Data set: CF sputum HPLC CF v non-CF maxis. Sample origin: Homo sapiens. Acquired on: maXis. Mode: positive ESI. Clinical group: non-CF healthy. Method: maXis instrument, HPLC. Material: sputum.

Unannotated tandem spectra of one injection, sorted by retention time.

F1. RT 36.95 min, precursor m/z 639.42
# ProductMz|rel. int.
104.10|6
115.09|7
121.02|6
177.11|11
184.08|7
226.96|9
227.97|6
231.93|6
245.16|7
255.24|8
281.26|7
311.30|9
487.29|7
639.42|100

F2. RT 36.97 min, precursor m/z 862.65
# ProductMz|rel. int.
264.28|42
265.28|17
282.28|12
490.51|6
502.51|18
503.51|11
520.52|100
521.53|43
538.53|8
666.50|10
725.57|12
727.58|6
844.63|11
846.64|6

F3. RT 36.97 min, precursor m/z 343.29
# ProductMz|rel. int.
102.19|5
160.99|5
183.82|5
184.08|100
185.08|12
186.08|6
240.24|8
256.27|10
264.28|40
265.28|9
296.29|5
341.21|5
341.27|33
343.24|9

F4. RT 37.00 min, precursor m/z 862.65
# ProductMz|rel. int.
264.27|63
265.28|18
282.28|9
283.29|7
430.92|8
502.51|34
503.52|20
504.53|9
520.52|100
521.53|47
522.52|15
666.50|9
725.58|21
726.58|11

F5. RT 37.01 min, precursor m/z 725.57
# ProductMz|rel. int.
146.99|15
226.96|4
256.30|4
308.31|4
312.32|4
329.21|4
337.28|7
381.12|7
542.51|85
543.51|30
666.50|100
667.50|60
668.51|7
725.57|52

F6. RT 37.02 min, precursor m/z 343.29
# ProductMz|rel. int.
137.13|7
163.08|11
184.08|100
185.07|6
208.21|8
221.22|6
240.24|18
264.28|56
265.28|19
266.28|14
299.21|8
341.21|14
341.28|72
343.23|10

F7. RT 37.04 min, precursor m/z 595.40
# ProductMz|rel. int.
59.45|1
103.22|1
110.07|1
226.96|1
270.17|1
307.27|1
313.29|1
320.87|1
465.25|1
471.27|1
542.51|1
580.02|1
593.53|2
595.40|100

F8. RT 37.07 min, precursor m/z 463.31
# ProductMz|rel. int.
112.05|3
156.08|5
158.97|2
165.10|3
171.07|3
183.20|3
199.10|8
215.09|2
337.17|10
377.21|3
391.21|3
405.24|3
463.31|100
463.47|2

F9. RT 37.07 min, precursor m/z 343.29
# ProductMz|rel. int.
86.10|7
103.96|8
125.02|7
152.08|7
183.94|9
184.08|100
185.08|13
200.07|9
226.61|9
240.24|11
264.27|65
265.28|17
320.52|8
341.28|76

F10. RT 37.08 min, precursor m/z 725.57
# ProductMz|rel. int.
146.98|15
165.00|5
226.96|11
265.96|4
337.27|5
431.93|3
520.52|4
542.50|54
543.51|29
544.51|6
666.50|100
667.51|46
668.52|20
725.57|65

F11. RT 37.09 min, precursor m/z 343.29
# ProductMz|rel. int.
86.10|7
125.00|8
184.08|77
185.08|8
186.09|9
240.24|8
264.27|67
266.28|11
282.28|12
293.17|8
297.30|16
299.20|8
341.27|100
343.23|10

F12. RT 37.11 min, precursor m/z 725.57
# ProductMz|rel. int.
117.10|5
146.99|16
175.11|4
226.96|7
337.28|6
430.92|4
520.52|4
542.51|59
543.51|33
544.51|5
666.50|100
667.50|37
668.50|12
725.57|48

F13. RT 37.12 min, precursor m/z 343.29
# ProductMz|rel. int.
72.99|8
104.11|7
125.00|7
166.07|13
184.08|82
185.04|7
185.08|8
186.10|7
213.06|7
255.24|7
264.27|58
265.28|13
341.27|100
343.28|7

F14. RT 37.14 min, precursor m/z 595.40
# ProductMz|rel. int.
104.11|7
184.08|2
226.95|3
237.15|3
283.28|2
327.27|3
337.25|3
389.26|3
527.84|2
536.74|2
593.56|3
595.32|2
595.40|100
595.51|2

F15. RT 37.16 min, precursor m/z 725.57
# ProductMz|rel. int.
104.60|4
145.09|4
146.98|15
200.95|4
226.95|6
337.28|7
371.25|4
542.50|72
543.51|22
544.51|6
666.50|100
667.50|38
668.50|7
725.58|50

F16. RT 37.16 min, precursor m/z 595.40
# ProductMz|rel. int.
104.11|11
105.11|3
158.97|7
226.96|5
269.25|3
274.23|3
283.27|4
446.82|4
489.15|4
519.38|5
595.30|4
595.40|100
595.50|3

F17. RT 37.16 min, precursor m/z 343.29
# ProductMz|rel. int.
123.12|8
125.14|7
143.06|9
146.75|7
150.97|7
173.08|12
184.08|100
185.08|11
194.97|9
240.24|14
264.27|90
265.28|27
341.21|7
341.27|75

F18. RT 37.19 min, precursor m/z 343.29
# ProductMz|rel. int.
107.08|6
109.38|6
125.00|11
137.10|8
177.17|6
183.09|7
184.08|100
185.08|7
224.67|7
240.24|9
264.28|51
265.28|12
341.27|43
343.23|15

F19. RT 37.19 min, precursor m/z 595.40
# ProductMz|rel. int.
104.11|10
105.11|6
129.98|5
139.07|4
171.02|5
184.08|4
269.24|5
271.29|5
284.27|4
340.35|4
560.34|5
593.53|8
595.40|100

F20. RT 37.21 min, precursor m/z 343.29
# ProductMz|rel. int.
98.99|10
99.55|8
126.00|7
163.09|8
164.08|7
184.08|100
184.11|9
185.08|11
196.65|8
227.10|8
240.24|12
264.27|67
265.28|10
341.27|61

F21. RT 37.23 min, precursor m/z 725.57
# ProductMz|rel. int.
146.99|14
184.08|5
337.27|7
367.15|4
520.52|4
542.50|54
543.51|24
544.51|4
583.53|5
666.50|100
667.50|45
668.51|12
669.51|5
725.58|67

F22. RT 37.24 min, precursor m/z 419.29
# ProductMz|rel. int.
111.04|5
112.06|5
142.06|12
155.07|5
156.09|5
165.12|5
171.06|5
210.26|5
293.14|12
294.14|8
322.17|5
331.19|5
347.19|5
419.29|100

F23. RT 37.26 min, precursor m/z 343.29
# ProductMz|rel. int.
93.07|6
95.09|5
124.84|5
125.00|17
163.09|8
184.08|83
240.24|17
256.27|9
264.28|52
265.28|10
267.29|5
341.27|100
341.40|7
343.31|5

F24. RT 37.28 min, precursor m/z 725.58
# ProductMz|rel. int.
104.11|5
146.98|32
158.97|3
206.06|4
226.95|4
502.88|4
520.53|10
542.50|66
543.51|23
666.50|100
666.58|4
667.50|31
668.50|10
725.57|69

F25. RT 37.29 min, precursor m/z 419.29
# ProductMz|rel. int.
112.05|6
142.06|17
149.02|4
155.07|6
156.07|3
157.07|4
162.78|3
171.07|9
200.10|6
293.14|8
296.04|4
352.11|3
419.24|4
419.29|100

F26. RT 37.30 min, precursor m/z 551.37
# ProductMz|rel. int.
68.65|1
156.07|1
184.08|1
210.05|1
292.24|1
293.16|1
345.25|1
362.93|1
372.86|1
389.23|1
448.91|1
548.64|1
551.37|100
551.64|6

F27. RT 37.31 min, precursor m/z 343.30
# ProductMz|rel. int.
54.25|8
133.09|8
141.09|7
141.99|8
184.08|88
185.08|10
231.07|7
240.23|7
256.27|24
264.28|68
265.28|11
341.22|8
341.28|100
343.28|7

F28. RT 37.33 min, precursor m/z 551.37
# ProductMz|rel. int.
125.10|2
133.09|1
165.10|2
184.08|3
235.15|1
243.06|2
283.26|1
336.94|2
346.20|2
483.33|2
521.53|2
535.90|2
551.37|100
551.65|8

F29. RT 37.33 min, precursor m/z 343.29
# ProductMz|rel. int.
111.09|7
121.11|7
173.08|7
184.08|98
185.08|7
186.08|9
244.26|9
256.28|8
264.27|75
265.28|13
327.28|8
341.27|100
341.41|7
343.28|7

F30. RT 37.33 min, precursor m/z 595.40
# ProductMz|rel. int.
104.11|5
105.11|3
129.99|4
140.08|3
178.12|3
184.08|3
185.08|3
262.86|4
270.28|3
320.88|3
462.32|3
592.49|4
593.41|3
595.40|100
